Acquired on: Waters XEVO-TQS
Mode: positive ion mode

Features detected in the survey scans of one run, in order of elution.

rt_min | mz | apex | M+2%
6.20 | 371.511 | 5.7e6 | -
6.20 | 393.025 | 5.6e6 | -
6.20 | 393.345 | 5.1e6 | -
6.20 | 389.311 | 5.1e6 | -
6.20 | 389.119 | 5.0e6 | -
6.20 | 388.863 | 5.0e6 | -
6.20 | 393.089 | 4.6e6 | -
6.20 | 144.060 | 3.2e6 | -
6.20 | 176.977 | 2.7e6 | -
6.20 | 74.062 | 2.6e6 | -
6.20 | 278.602 | 2.5e6 | -
6.20 | 176.913 | 2.4e6 | -
6.20 | 115.626 | 2.2e6 | -
6.22 | 371.447 | 5.7e6 | -
6.22 | 392.897 | 4.7e6 | -
6.22 | 370.807 | 4.6e6 | -
6.22 | 389.567 | 4.3e6 | -
6.22 | 392.769 | 4.0e6 | -
6.22 | 370.743 | 3.8e6 | -
6.22 | 166.602 | 3.4e6 | -
6.22 | 111.911 | 3.4e6 | -
6.22 | 199.454 | 3.3e6 | -
6.22 | 86.550 | 3.3e6 | -
6.22 | 182.292 | 3.3e6 | -
6.22 | 219.177 | 3.1e6 | -
6.22 | 199.390 | 3.1e6 | -
6.22 | 176.849 | 2.8e6 | -
6.22 | 217.128 | 2.7e6 | -
6.22 | 112.232 | 2.7e6 | -
6.23 | 157.317 | 4.8e6 | -
6.23 | 371.575 | 4.0e6 | -
6.23 | 111.976 | 4.0e6 | -
6.23 | 97.502 | 3.5e6 | -
6.23 | 219.113 | 3.4e6 | -
6.23 | 111.847 | 2.5e6 | -
6.23 | 111.719 | 2.5e6 | -
6.25 | 159.238 | 5.2e6 | -
6.25 | 141.755 | 3.6e6 | -
6.25 | 185.174 | 3.5e6 | -
6.25 | 185.238 | 3.5e6 | -
6.27 | 97.822 | 5.3e6 | -
6.28 | 143.740 | 4.6e6 | -
6.28 | 141.050 | 3.7e6 | -
6.28 | 218.857 | 3.3e6 | -
6.30 | 178.450 | 5.5e6 | -
6.30 | 173.455 | 4.8e6 | -
6.30 | 183.573 | 2.8e6 | -
6.32 | 116.074 | 3.6e6 | -
6.32 | 166.410 | 3.6e6 | -
6.32 | 55.937 | 3.1e6 | -
6.32 | 178.642 | 2.6e6 | -
6.33 | 125.360 | 5.4e6 | -
6.33 | 198.622 | 4.3e6 | -
6.33 | 178.514 | 3.7e6 | -
6.33 | 218.665 | 3.1e6 | -
6.33 | 279.434 | 2.8e6 | -
6.33 | 177.169 | 2.7e6 | -
6.35 | 182.036 | 4.5e6 | -
6.35 | 142.587 | 3.1e6 | -
6.37 | 177.617 | 5.4e6 | -
6.37 | 159.302 | 3.9e6 | -
6.37 | 55.809 | 3.9e6 | -
6.37 | 218.921 | 3.5e6 | -
6.37 | 217.192 | 3.1e6 | -
6.38 | 124.976 | 5.1e6 | -
6.38 | 177.105 | 4.1e6 | -
6.38 | 115.626 | 3.2e6 | -
6.38 | 182.548 | 2.9e6 | -
6.38 | 183.445 | 2.9e6 | -
6.40 | 124.720 | 4.9e6 | -
6.40 | 122.158 | 4.7e6 | -
6.40 | 56.001 | 4.4e6 | -
6.40 | 124.336 | 4.0e6 | -
6.40 | 140.858 | 4.0e6 | -
6.40 | 141.563 | 3.8e6 | -
6.40 | 55.681 | 3.6e6 | -
6.40 | 98.270 | 3.4e6 | -
6.40 | 127.602 | 3.3e6 | -
6.40 | 167.371 | 2.6e6 | -
6.40 | 128.498 | 2.4e6 | -
6.42 | 123.567 | 3.3e6 | -
6.42 | 198.301 | 3.2e6 | -
6.42 | 84.885 | 2.8e6 | -
6.43 | 195.099 | 4.4e6 | -
6.43 | 140.986 | 4.1e6 | -
6.43 | 56.193 | 3.6e6 | -
6.43 | 144.957 | 3.6e6 | -
6.43 | 198.045 | 3.4e6 | -
6.43 | 183.509 | 2.6e6 | -
6.45 | 436.820 | 5.3e6 | -
6.45 | 437.012 | 5.0e6 | -
6.45 | 436.756 | 4.7e6 | -
6.45 | 437.460 | 4.6e6 | -
6.45 | 437.204 | 4.4e6 | -
6.45 | 437.396 | 4.0e6 | -
6.45 | 182.356 | 3.7e6 | -
6.45 | 141.691 | 3.7e6 | -
6.45 | 197.789 | 3.5e6 | -
6.45 | 415.435 | 3.5e6 | -
6.45 | 115.690 | 3.4e6 | -
6.45 | 55.616 | 2.8e6 | -
6.45 | 84.821 | 2.6e6 | -
6.45 | 219.434 | 2.4e6 | -
6.47 | 437.332 | 5.6e6 | -
6.47 | 166.346 | 3.9e6 | -
6.47 | 415.243 | 3.8e6 | -
6.47 | 198.493 | 3.7e6 | -
6.47 | 161.095 | 3.7e6 | -
6.47 | 328.099 | 3.3e6 | -
6.47 | 98.591 | 3.3e6 | -
6.47 | 198.173 | 3.2e6 | -
6.47 | 198.109 | 3.2e6 | -
6.47 | 56.257 | 3.2e6 | -
6.47 | 111.783 | 3.1e6 | -
6.47 | 219.241 | 2.9e6 | -
6.47 | 181.587 | 2.6e6 | -
6.48 | 127.922 | 5.9e6 | -
6.48 | 125.168 | 5.8e6 | -
6.48 | 199.390 | 4.7e6 | -
6.48 | 121.710 | 4.1e6 | -
6.48 | 125.424 | 3.8e6 | -
6.48 | 198.237 | 3.8e6 | -
6.48 | 184.853 | 2.5e6 | -
6.50 | 124.848 | 5.9e6 | -
6.50 | 124.592 | 3.9e6 | -
6.50 | 177.233 | 3.3e6 | -
6.50 | 200.351 | 2.7e6 | -
6.52 | 125.296 | 5.2e6 | -
6.52 | 179.218 | 4.5e6 | -
6.52 | 166.538 | 3.4e6 | -
6.52 | 158.405 | 3.3e6 | -
6.52 | 604.501 | 3.2e6 | -
6.52 | 198.557 | 3.2e6 | -
6.52 | 219.305 | 3.2e6 | -
6.52 | 170.701 | 2.1e6 | -
6.53 | 124.656 | 5.0e6 | -
6.53 | 218.857 | 3.2e6 | -
6.53 | 141.243 | 3.1e6 | -
6.53 | 143.996 | 2.8e6 | -
6.53 | 183.381 | 2.7e6 | -
6.55 | 179.026 | 5.8e6 | -
6.55 | 183.188 | 5.3e6 | -
6.55 | 179.090 | 4.7e6 | -
6.55 | 197.981 | 4.5e6 | -
6.55 | 178.642 | 3.2e6 | -
6.55 | 198.045 | 3.0e6 | -
6.55 | 161.159 | 2.6e6 | -
6.55 | 111.911 | 2.5e6 | -
6.55 | 160.903 | 2.5e6 | -
6.57 | 198.686 | 5.5e6 | -
6.57 | 125.232 | 5.2e6 | -
6.57 | 98.014 | 4.6e6 | -
6.57 | 516.469 | 4.1e6 | -
6.57 | 98.719 | 3.8e6 | -
6.57 | 178.770 | 3.8e6 | -
6.57 | 516.340 | 3.3e6 | -
6.58 | 97.758 | 5.4e6 | -
6.58 | 178.898 | 4.3e6 | -
6.58 | 178.962 | 4.2e6 | -
6.58 | 179.410 | 4.0e6 | -
6.58 | 141.883 | 3.9e6 | -
6.58 | 129.523 | 3.3e6 | -
6.58 | 141.627 | 3.0e6 | -
6.58 | 161.223 | 2.7e6 | -
6.60 | 129.459 | 4.4e6 | -
6.60 | 128.562 | 4.1e6 | -
6.60 | 222.699 | 3.5e6 | -
6.60 | 145.085 | 3.0e6 | -
6.60 | 248.634 | 2.9e6 | -
6.62 | 179.282 | 5.9e6 | -
6.62 | 178.834 | 4.1e6 | -
6.62 | 161.287 | 4.1e6 | -
6.62 | 124.336 | 3.6e6 | -
6.62 | 278.602 | 3.5e6 | -
6.62 | 223.276 | 3.4e6 | -
6.62 | 209.124 | 3.1e6 | -
6.62 | 144.509 | 2.7e6 | -
6.63 | 249.274 | 5.3e6 | -
6.63 | 284.877 | 4.9e6 | -
6.63 | 98.847 | 4.6e6 | -
6.63 | 248.698 | 4.2e6 | -
6.63 | 285.517 | 3.4e6 | -
6.63 | 217.128 | 3.3e6 | -
6.63 | 116.138 | 2.5e6 | -
6.65 | 285.325 | 5.7e6 | -
6.65 | 285.453 | 5.6e6 | -
6.65 | 285.005 | 5.5e6 | -
6.65 | 284.749 | 4.7e6 | -
6.65 | 249.338 | 4.4e6 | -
6.65 | 285.581 | 4.4e6 | -
6.65 | 199.774 | 4.3e6 | -
6.65 | 87.191 | 3.8e6 | -
6.65 | 115.946 | 3.8e6 | -
6.65 | 100.128 | 3.4e6 | -
6.65 | 142.139 | 3.3e6 | -
6.65 | 100.192 | 3.0e6 | -
6.65 | 145.021 | 2.8e6 | -
6.65 | 216.936 | 2.6e6 | -
6.65 | 98.270 | 2.4e6 | -
6.67 | 285.069 | 5.9e6 | -
